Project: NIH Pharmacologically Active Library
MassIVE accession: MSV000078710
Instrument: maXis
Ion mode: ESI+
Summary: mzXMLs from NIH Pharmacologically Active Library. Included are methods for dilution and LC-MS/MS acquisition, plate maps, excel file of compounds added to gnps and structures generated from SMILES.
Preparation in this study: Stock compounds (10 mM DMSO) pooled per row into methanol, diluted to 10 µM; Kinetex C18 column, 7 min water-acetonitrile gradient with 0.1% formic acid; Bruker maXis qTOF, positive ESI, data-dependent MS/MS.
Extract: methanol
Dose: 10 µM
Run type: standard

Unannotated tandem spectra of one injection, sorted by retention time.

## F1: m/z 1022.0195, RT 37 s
peaks = {
    101.0050: 196,
    414.8871: 87,
    681.0156: 167,
    695.1639: 185,
    712.7059: 133,
    801.5234: 231,
    816.5877: 127,
    823.5754: 87,
    824.4210: 81,
    830.5757: 150,
    834.2164: 98,
    847.0386: 191,
    887.5916: 127,
    907.0333: 69,
    929.5052: 173,
    944.0005: 999,
    944.1072: 139,
    944.9808: 214,
    945.0182: 162,
    948.5522: 196,
    950.3553: 121,
    984.9508: 167
}

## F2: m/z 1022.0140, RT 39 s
peaks = {
    178.8519: 75,
    528.9933: 320,
    598.7610: 182,
    657.0266: 138,
    683.7813: 251,
    688.1653: 201,
    790.0077: 195,
    860.1392: 157,
    941.9004: 264,
    943.9811: 999,
    944.9926: 421,
    945.1039: 151,
    945.9913: 226,
    956.7405: 63,
    981.1562: 101,
    995.9432: 63,
    1008.5452: 63
}

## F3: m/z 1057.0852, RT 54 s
peaks = {
    105.0024: 310,
    134.9641: 258,
    136.0739: 999,
    311.1300: 310,
    411.8602: 233,
    616.9067: 276,
    689.9836: 344,
    710.0728: 284,
    740.5872: 233,
    754.6875: 250,
    849.6936: 379,
    880.1241: 301,
    943.9857: 999,
    944.3823: 207,
    944.9949: 198,
    945.9304: 241,
    947.0142: 181,
    948.8219: 172,
    1011.9806: 319,
    1014.9649: 310,
    1038.4333: 267,
    1053.9285: 207
}

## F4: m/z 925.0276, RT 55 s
peaks = {
    247.9317: 32,
    257.9674: 22,
    268.9230: 20,
    319.9355: 39,
    321.9224: 22,
    339.9457: 19,
    431.9585: 23,
    453.9538: 29,
    462.9977: 20,
    472.9432: 29,
    545.9542: 22,
    563.9656: 17,
    565.9618: 102,
    677.9803: 103,
    678.9742: 25,
    776.6279: 17,
    789.9882: 91,
    808.0139: 20,
    922.0104: 999,
    922.1949: 17,
    923.0113: 306,
    925.0226: 23
}

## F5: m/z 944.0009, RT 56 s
peaks = {
    358.9022: 235,
    387.9816: 339,
    473.9220: 304,
    480.5046: 417,
    480.8537: 339,
    507.5177: 365,
    527.7535: 243,
    545.9547: 235,
    584.7930: 217,
    602.5219: 243,
    638.0900: 400,
    660.6641: 243,
    684.1458: 330,
    688.0923: 287,
    688.6824: 313,
    751.4321: 235,
    786.1749: 252,
    810.0429: 243,
    816.9230: 330,
    858.4590: 217,
    901.9921: 261,
    944.0017: 999
}

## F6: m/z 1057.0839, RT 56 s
peaks = {
    115.0885: 229,
    132.9897: 248,
    134.9640: 274,
    136.0727: 294,
    485.8639: 170,
    574.3763: 235,
    593.9785: 176,
    619.7523: 235,
    663.4910: 215,
    687.0381: 222,
    810.9722: 183,
    828.6837: 157,
    837.0065: 157,
    838.1816: 202,
    883.6406: 222,
    906.3679: 163,
    928.9529: 163,
    943.9923: 999,
    944.9788: 274,
    945.8935: 196,
    945.9731: 170,
    977.9235: 163
}

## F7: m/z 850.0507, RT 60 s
peaks = {
    101.9112: 190,
    175.9915: 165,
    179.9850: 143,
    256.9838: 124,
    288.0059: 201,
    300.9979: 139,
    332.4091: 165,
    360.9376: 183,
    414.0727: 146,
    445.3661: 157,
    458.9468: 146,
    472.7531: 128,
    515.2503: 135,
    518.8664: 146,
    523.9583: 187,
    526.9631: 139,
    563.9558: 205,
    655.9560: 124,
    675.9782: 359,
    717.1389: 216,
    807.9976: 999,
    809.0031: 183
}

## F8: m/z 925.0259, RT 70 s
peaks = {
    50.0452: 16,
    175.9827: 17,
    229.9205: 25,
    247.9355: 20,
    250.9053: 20,
    300.0767: 17,
    321.9287: 49,
    341.9381: 29,
    433.9428: 26,
    453.9481: 46,
    454.9070: 23,
    545.9481: 18,
    565.9688: 50,
    677.9753: 90,
    678.9763: 26,
    789.9844: 118,
    791.0059: 27,
    922.0118: 999,
    922.1545: 19,
    923.0135: 415,
    923.1184: 20,
    925.0132: 29
}

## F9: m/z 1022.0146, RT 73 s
peaks = {
    431.7330: 310,
    543.7947: 203,
    618.9998: 239,
    638.7240: 300,
    654.3208: 133,
    675.3506: 159,
    680.6834: 336,
    724.6418: 186,
    734.8734: 248,
    739.7482: 168,
    794.6639: 345,
    818.6538: 283,
    910.1053: 159,
    943.9941: 999,
    944.9903: 442,
    945.7655: 133,
    945.9797: 186,
    946.0532: 283,
    947.0146: 230,
    949.7789: 221,
    977.6439: 106,
    987.2136: 256
}

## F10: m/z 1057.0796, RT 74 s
peaks = {
    136.0712: 268,
    554.1005: 122,
    579.7268: 225,
    608.7725: 256,
    654.8863: 122,
    697.6277: 286,
    739.2991: 165,
    785.8575: 299,
    789.6450: 207,
    826.3313: 341,
    829.9684: 158,
    831.5919: 201,
    831.6550: 207,
    875.1659: 207,
    942.7751: 116,
    943.9962: 999,
    944.1322: 262,
    944.9893: 213,
    945.9066: 134,
    948.5529: 91,
    1016.5641: 140,
    1039.9867: 140
}

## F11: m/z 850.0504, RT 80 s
peaks = {
    107.9660: 181,
    233.9004: 191,
    236.9603: 230,
    247.9302: 142,
    267.0055: 147,
    288.0056: 152,
    319.9365: 147,
    359.9625: 201,
    411.9289: 186,
    522.2220: 176,
    552.7749: 196,
    563.9586: 201,
    607.4468: 166,
    615.9479: 147,
    657.9555: 157,
    673.5618: 171,
    675.9349: 152,
    676.0046: 215,
    782.9527: 196,
    792.0118: 181,
    807.9948: 999,
    810.0135: 264
}

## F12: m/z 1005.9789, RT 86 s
peaks = {
    528.5091: 580,
    534.8883: 301,
    539.7186: 129,
    551.7608: 440,
    598.6696: 376,
    619.9218: 548,
    802.3586: 376,
    831.6728: 344,
    846.7501: 172,
    855.1571: 344,
    943.9634: 311,
    944.0290: 999,
    944.9969: 269,
    1005.9742: 677
}
